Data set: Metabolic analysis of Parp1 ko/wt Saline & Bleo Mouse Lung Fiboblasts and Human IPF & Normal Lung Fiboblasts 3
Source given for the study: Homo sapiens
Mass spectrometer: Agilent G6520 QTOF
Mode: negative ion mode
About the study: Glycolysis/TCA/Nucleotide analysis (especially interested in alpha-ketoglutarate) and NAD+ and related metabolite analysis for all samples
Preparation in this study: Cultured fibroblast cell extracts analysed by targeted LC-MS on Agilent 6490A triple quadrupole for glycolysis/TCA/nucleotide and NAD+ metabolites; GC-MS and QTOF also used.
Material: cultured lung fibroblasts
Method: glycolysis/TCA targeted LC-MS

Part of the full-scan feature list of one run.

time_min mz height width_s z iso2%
7.02 289.101 7.3e2 15 - -
7.02 279.228 6.2e2 5 - -
7.04 271.087 8.4e2 27 - -
7.04 142.022 7.3e2 11 - -
7.06 174.990 8.9e2 20 - -
7.06 481.959 6.2e2 19 - -
7.07 235.178 1.0e3 17 - -
7.11 271.151 6.5e2 7 - -
7.11 289.105 6.3e2 16 - -
7.11 180.034 5.9e2 9 - -
7.11 199.132 5.7e2 36 - -
7.12 173.117 8.6e2 12 - -
7.16 418.112 6.2e2 15 - -
7.16 340.996 6.0e2 5 - -
7.17 299.004 8.2e2 11 - -
7.17 280.974 5.8e2 7 - -
7.19 265.147 7.0e2 8 - -
7.21 303.233 9.3e2 49 - -
7.21 357.932 8.2e2 10 - -
7.21 208.935 6.6e2 5 - -
7.21 1036.073 6.1e2 28 - -
7.22 274.051 1.1e3 59 - -
7.22 305.022 1.0e3 28 - -
7.22 603.960 9.9e2 35 - -
7.22 293.176 8.2e2 51 - -
7.22 417.073 6.5e2 34 - -
7.22 1010.022 6.3e2 106 - -
7.24 136.890 1.0e3 25 - -
7.24 152.935 8.1e2 14 - -
7.26 293.180 7.3e2 15 - -
7.26 785.983 5.7e2 10 - -
7.27 982.273 8.8e2 10 - -
7.27 225.079 5.9e2 19 - -
7.29 351.218 6.6e2 11 - -
7.31 503.963 5.6e2 29 - -
7.32 223.063 7.9e2 7 - -
7.34 263.055 1.1e3 6 - -
7.34 286.102 7.1e2 42 - -
7.35 208.933 7.9e2 30 - -
7.35 265.146 6.6e2 17 - -
7.37 999.015 9.7e2 109 - -
7.37 828.979 6.4e2 4 - -
7.39 176.043 1.2e3 15 - -
7.39 144.110 8.9e2 23 - -
7.39 181.008 6.6e2 12 - -
7.42 250.040 6.2e2 10 - -
7.44 357.931 1.3e3 11 - -
7.44 151.048 9.8e2 17 - -
7.44 242.175 9.2e2 16 - -
7.44 347.010 8.8e2 16 - -
7.44 325.016 8.5e2 25 - -
7.44 225.076 7.3e2 12 - -
7.44 262.062 6.0e2 30 - -
7.47 785.978 1.1e3 8 - -
7.47 593.976 8.3e2 53 - -
7.47 968.997 7.0e2 84 - -
7.47 481.965 6.7e2 21 - -
7.47 345.012 6.5e2 19 - -
7.47 258.918 6.1e2 13 - -
7.49 303.230 1.0e3 9 - -
7.49 289.099 9.0e2 14 - -
7.49 347.006 7.8e2 14 - -
7.49 387.018 6.7e2 17 - -
7.50 249.108 1.6e3 12 - -
7.50 176.046 1.4e3 20 - -
7.50 263.051 1.2e3 29 - -
7.52 208.070 1.4e3 67 - -
7.52 176.989 1.1e3 27 - -
7.52 174.991 8.5e2 35 - -
7.52 269.242 8.3e2 10 - -
7.54 136.033 8.3e2 30 - -
7.54 981.653 5.6e2 7 - -
7.55 179.057 1.0e3 14 - -
7.55 1034.991 6.1e2 52 - -
7.57 154.945 1.3e3 77 - -
7.57 239.090 8.1e2 6 - -
7.59 248.043 1.1e3 15 - -
7.59 351.220 9.0e2 10 - -
7.59 185.148 7.0e2 13 - -
7.59 257.237 5.7e2 14 - -
7.60 305.017 1.3e3 15 - -
7.60 235.179 9.7e2 28 - -
7.60 223.019 8.7e2 65 - -
7.60 469.362 8.6e2 15 - -
7.60 271.084 7.4e2 10 - -
7.64 133.995 6.6e2 11 - -
7.64 347.082 5.9e2 26 - -
7.65 423.090 6.0e2 5 - -
7.65 237.083 5.8e2 21 - -
7.67 211.092 9.8e2 10 - -
7.67 177.091 9.4e2 29 - -
7.69 199.169 9.3e2 19 - -
7.69 201.039 7.3e2 27 - -
7.69 1152.709 6.7e2 22 - -
7.69 968.991 5.6e2 8 - -
7.70 351.033 1.4e3 12 - -
7.70 978.977 1.1e3 39 - -
7.70 1046.005 9.3e2 41 - -
7.70 150.933 8.8e2 39 - -
7.72 136.032 8.1e2 19 - -
7.72 250.117 8.1e2 9 - -
7.72 499.290 6.9e2 19 - -
7.72 884.005 6.9e2 49 - -
7.72 305.249 6.3e2 14 - -
7.74 201.115 1.3e3 13 - -
7.74 1008.003 1.1e3 42 - -
7.74 1050.058 1.1e3 25 - -
7.74 172.107 5.7e2 15 - -
7.75 359.081 1.4e3 14 - -
7.75 379.246 7.5e2 10 - -
7.75 185.151 6.2e2 9 - -
7.77 242.077 1.3e3 4 - -
7.77 121.032 1.3e3 61 - -
7.77 201.111 1.2e3 8 - -
7.77 361.080 8.6e2 9 - -
7.77 579.387 6.1e2 14 - -
7.77 159.065 5.7e2 21 - -
7.79 127.088 9.2e2 11 - -
7.79 519.180 7.9e2 5 - -
7.79 316.118 7.9e2 9 - -
7.79 361.085 6.8e2 10 - -
7.79 141.090 6.5e2 5 - -
7.80 359.085 1.5e3 9 - -
7.80 199.134 1.0e3 8 - -
7.82 715.971 1.5e3 87 - -
7.82 1008.010 1.1e3 5 - -
7.82 183.003 9.3e2 26 - -
7.82 709.942 9.2e2 41 - -
7.82 185.119 8.8e2 25 - -
7.82 209.072 7.9e2 7 - -
7.82 113.021 7.1e2 14 - -
7.82 92.928 6.8e2 40 - -
7.82 585.330 6.1e2 9 - -
7.82 952.022 6.1e2 8 - -
7.82 1005.009 5.7e2 21 - -
7.84 1151.706 9.8e2 18 - -
7.84 365.071 7.8e2 16 - -
7.84 230.140 7.5e2 17 - -
7.84 593.980 6.4e2 12 - -
7.85 242.081 1.0e3 4 - -
7.85 233.093 1.0e3 10 - -
7.85 603.965 8.3e2 8 - -
7.85 982.294 6.3e2 8 - -
7.85 481.965 5.9e2 22 - -
7.87 173.042 9.0e2 8 - -
7.87 621.296 8.3e2 12 - -
7.87 657.274 5.7e2 15 - -
7.89 208.073 1.2e3 11 - -
7.89 357.931 9.4e2 20 - -
7.89 179.057 8.1e2 8 - -
7.89 828.996 6.8e2 10 - -
7.90 164.072 1.3e3 10 - -
7.90 392.184 8.7e2 10 - -
7.90 386.102 7.0e2 12 - -
7.90 621.302 7.0e2 7 - -
7.90 163.074 5.7e2 20 - -
7.92 693.971 1.4e3 20 - -
7.92 168.102 9.7e2 13 - -
7.92 243.169 7.6e2 9 - -
7.92 271.088 6.9e2 8 - -
7.92 199.134 6.6e2 6 - -
7.92 785.982 6.0e2 7 - -
7.92 429.013 5.7e2 19 - -
7.92 138.021 5.6e2 40 - -
7.92 274.056 5.6e2 12 - -
7.95 176.988 1.1e3 38 - -
7.95 177.040 6.9e2 15 - -
7.97 145.085 1.6e3 10 - -
7.97 664.416 9.0e2 16 - -
7.97 303.228 8.8e2 6 - -
7.98 271.209 7.7e2 7 - -
7.98 310.110 7.2e2 23 - -
8.00 115.072 1.3e3 6 - -
8.00 897.019 1.2e3 23 - -
8.00 269.245 1.1e3 44 - -
8.00 796.020 1.0e3 71 - -
8.00 154.943 8.7e2 10 - -
8.00 387.013 8.1e2 8 - -
8.00 968.998 7.3e2 38 - -
8.00 345.009 6.3e2 9 - -
8.00 659.337 5.6e2 8 - -
8.02 333.092 1.3e3 12 - -
8.02 353.118 8.4e2 9 - -
8.02 985.008 6.2e2 8 - -
8.03 333.088 1.5e3 12 - -
8.03 179.051 7.2e2 16 - -
8.03 113.020 6.4e2 36 - -
8.05 311.168 1.2e3 87 - -
8.05 305.021 9.9e2 8 - -
8.05 187.060 9.4e2 11 - -
8.05 299.000 8.5e2 21 - -
8.05 195.067 6.4e2 4 - -
8.05 289.108 5.6e2 13 - -
8.07 347.008 9.3e2 26 - -
8.07 305.246 7.7e2 15 - -
8.07 1050.074 6.0e2 6 - -
8.08 333.205 1.4e3 15 - -
8.08 340.990 7.3e2 48 - -
8.08 572.288 6.1e2 6 - -
8.08 858.974 5.8e2 64 - -
8.10 822.549 1.3e3 10 - -
8.10 349.200 1.1e3 17 - -
8.10 840.005 5.7e2 43 - -
8.10 882.996 5.6e2 20 - -
8.12 185.117 1.6e3 19 - -
8.12 187.095 1.3e3 10 - -
8.12 121.031 1.2e3 17 - -
8.13 820.537 9.5e2 20 - -
8.13 797.545 6.4e2 6 - -
8.13 824.564 6.2e2 8 1 -
8.13 155.070 6.2e2 14 - -
8.13 271.205 5.6e2 6 - -
8.15 174.988 7.5e2 13 - -
8.17 253.216 1.4e3 115 - -
8.17 152.933 6.1e2 46 - -
8.17 286.098 5.9e2 15 - -
8.17 823.558 5.8e2 8 - -
8.18 173.111 1.6e3 13 - -
8.18 832.511 1.0e3 20 - -
8.18 185.012 8.3e2 12 - -
8.18 293.176 6.5e2 4 - -
8.22 794.529 1.2e3 20 1 -
8.22 263.052 7.9e2 21 - -
8.22 189.113 7.0e2 8 - -
8.23 303.230 9.4e2 23 - -
8.25 116.077 1.4e3 9 - -
8.25 208.070 1.3e3 88 - -
8.25 177.044 7.3e2 7 - -
8.25 158.085 6.1e2 13 - -
8.27 806.501 9.9e2 13 1 -
8.27 225.085 9.3e2 17 - -
8.27 421.221 6.9e2 20 - -
8.28 796.527 1.1e3 12 - -
8.28 962.991 6.0e2 43 - -
8.28 172.103 5.8e2 34 - -
8.30 299.002 9.6e2 22 - -
8.30 170.082 8.9e2 12 - -
8.30 828.988 8.7e2 106 - -
8.30 1036.066 7.2e2 29 - -
8.30 262.068 6.5e2 8 - -
8.30 982.297 6.3e2 13 - -
8.30 263.036 5.9e2 9 - -
8.32 676.883 6.7e2 11 2 -
8.33 279.079 1.3e3 17 - -
8.33 383.241 1.2e3 17 1 -
8.33 199.167 9.5e2 30 - -
8.35 235.179 1.1e3 57 - -
8.35 182.047 7.6e2 12 - -
8.35 798.530 6.8e2 13 - -
8.35 241.084 5.6e2 11 - -
8.37 782.496 1.5e3 20 1 -
8.38 154.946 1.0e3 36 - -
8.38 279.233 8.4e2 23 - -
8.38 159.100 7.5e2 20 - -
8.38 791.553 6.8e2 19 - -
8.40 775.531 1.3e3 34 - -
8.40 343.087 9.7e2 11 - -
8.40 815.557 8.6e2 23 1 -
8.42 301.158 1.5e3 16 - -
8.42 372.061 6.3e2 12 - -
8.42 747.515 5.6e2 7 - -
8.43 269.244 8.6e2 17 - -
8.43 1046.014 7.1e2 8 - -
8.45 1005.978 1.3e3 7 - -
8.47 772.516 1.0e3 20 - -
8.47 150.935 9.5e2 70 - -
8.47 164.070 8.9e2 10 - -
8.47 960.997 5.7e2 9 - -
8.48 329.190 6.0e2 7 - -
8.50 165.053 1.4e3 14 - -
8.52 824.547 1.4e3 13 - -
8.52 183.101 7.6e2 19 - -
8.52 909.054 6.2e2 58 - -
8.53 746.505 1.4e3 9 - -
8.53 183.006 9.8e2 14 - -
8.53 269.242 9.3e2 7 - -
8.53 142.020 6.6e2 59 - -
8.55 824.539 1.1e3 27 - -
8.55 143.070 1.1e3 18 - -
8.55 1176.240 8.3e2 28 - -
8.55 223.020 7.8e2 28 - -
8.55 279.156 6.4e2 12 - -
8.56 258.172 7.0e2 13 - -
8.56 269.248 6.5e2 20 - -
8.58 280.149 1.0e3 16 - -
8.58 757.978 6.3e2 57 - -
8.58 209.068 5.8e2 16 - -
8.58 133.064 5.7e2 15 - -
8.60 747.506 9.3e2 23 - -
8.60 164.068 9.0e2 15 - -
8.60 763.525 8.3e2 19 - -
8.61 1036.052 7.2e2 24 - -
8.61 138.019 6.1e2 24 - -
8.61 279.228 5.9e2 13 - -
8.63 189.114 1.2e3 9 - -
8.63 262.064 7.2e2 19 - -
8.65 189.111 1.1e3 17 - -
8.65 734.496 1.0e3 22 - -
8.65 343.087 9.9e2 8 - -
8.65 345.009 8.2e2 22 - -
8.65 748.516 6.1e2 25 - -
8.66 271.087 7.0e2 12 - -
8.66 825.544 5.8e2 23 - -
8.66 422.991 5.6e2 8 - -
8.68 299.001 1.2e3 14 - -
8.68 856.978 1.1e3 53 - -
8.68 427.255 6.0e2 6 - -
8.68 267.225 5.7e2 26 - -
8.70 809.513 5.8e2 16 - -
8.71 746.496 9.8e2 7 - -
8.73 154.945 9.3e2 35 - -
8.75 391.283 1.3e3 10 - -
8.75 136.891 9.3e2 23 - -
8.75 351.218 8.1e2 15 - -
8.75 151.048 6.4e2 10 - -
8.75 824.550 6.1e2 13 - -
8.76 427.259 7.8e2 14 - -
8.76 228.045 6.2e2 6 - -
8.78 131.073 7.1e2 7 - -
8.80 976.001 1.4e3 9 - -
8.80 262.065 1.4e3 11 - -
8.80 935.966 1.4e3 6 - -
8.80 248.043 1.2e3 37 - -
8.80 181.012 1.1e3 7 - -
8.80 274.051 9.9e2 41 - -
8.80 223.020 9.6e2 36 - -
8.80 269.244 8.1e2 8 - -
8.80 303.230 8.0e2 22 - -
8.80 999.020 7.9e2 21 - -
8.80 603.963 7.7e2 7 - -
8.80 235.181 7.4e2 13 - -
8.80 1177.238 6.3e2 24 - -
8.80 423.093 6.1e2 21 - -
8.80 840.005 6.0e2 15 - -
8.81 174.990 1.0e3 15 - -
8.81 347.007 8.8e2 38 - -
8.81 1046.006 8.5e2 29 - -
8.81 387.015 7.5e2 8 - -
8.81 746.506 7.4e2 15 - -
8.81 481.960 6.8e2 13 - -
8.83 1005.971 1.3e3 58 - -
8.83 339.030 1.1e3 27 - -
8.83 305.248 9.4e2 22 - -
8.83 113.021 6.8e2 15 - -
8.83 250.030 6.1e2 6 - -
8.85 329.088 6.3e2 7 - -
8.85 388.129 6.2e2 14 - -
8.86 238.025 1.1e3 24 - -
8.86 293.175 6.9e2 29 - -
8.88 325.020 1.5e3 25 - -
8.88 323.105 7.4e2 42 - -
8.88 118.970 6.9e2 9 - -
8.88 357.925 6.7e2 12 - -
8.88 316.060 6.0e2 25 - -
8.88 1034.990 6.0e2 62 - -
8.90 808.521 7.0e2 5 - -
8.90 225.078 6.6e2 7 - -
8.90 197.060 5.6e2 20 - -
8.91 303.232 7.6e2 15 - -
8.93 117.055 1.2e3 16 - -
8.93 603.960 7.9e2 20 - -
8.93 969.000 6.8e2 26 - -
8.93 286.101 6.5e2 20 - -
8.93 209.067 5.9e2 13 - -
8.95 263.052 9.9e2 23 - -
8.95 173.110 8.3e2 14 - -
8.95 254.000 5.9e2 23 - -
8.95 202.052 5.6e2 21 - -
8.96 177.041 1.4e3 23 - -
8.96 115.038 6.5e2 23 - -
8.98 229.162 9.3e2 19 - -
8.98 208.933 7.8e2 34 - -
9.00 183.005 9.7e2 29 - -
9.00 387.021 8.7e2 38 - -
9.00 884.003 6.1e2 48 - -
9.01 158.081 1.3e3 24 - -
9.01 347.007 1.0e3 17 - -
9.01 143.069 8.5e2 26 - -
9.01 835.531 7.0e2 12 - -
9.01 201.118 6.2e2 5 - -
9.05 392.105 8.4e2 7 - -
9.05 113.020 7.0e2 14 - -
9.05 98.060 6.6e2 14 - -
9.06 158.083 1.5e3 16 - -
9.06 762.525 7.1e2 17 - -
9.06 286.105 5.7e2 9 - -
9.08 263.056 8.9e2 8 - -
9.08 131.072 8.7e2 26 - -
9.08 417.069 6.1e2 27 - -
9.08 249.976 5.8e2 7 - -
9.10 183.961 6.2e2 13 - -
9.11 299.002 1.3e3 17 - -
9.11 279.229 6.4e2 14 - -
9.14 235.179 8.3e2 28 - -
9.14 248.043 7.0e2 13 - -
9.16 303.229 8.1e2 28 - -
9.16 327.059 5.8e2 9 - -
9.18 999.014 6.2e2 15 - -
9.19 271.077 9.0e2 7 - -
9.19 163.041 7.6e2 9 - -
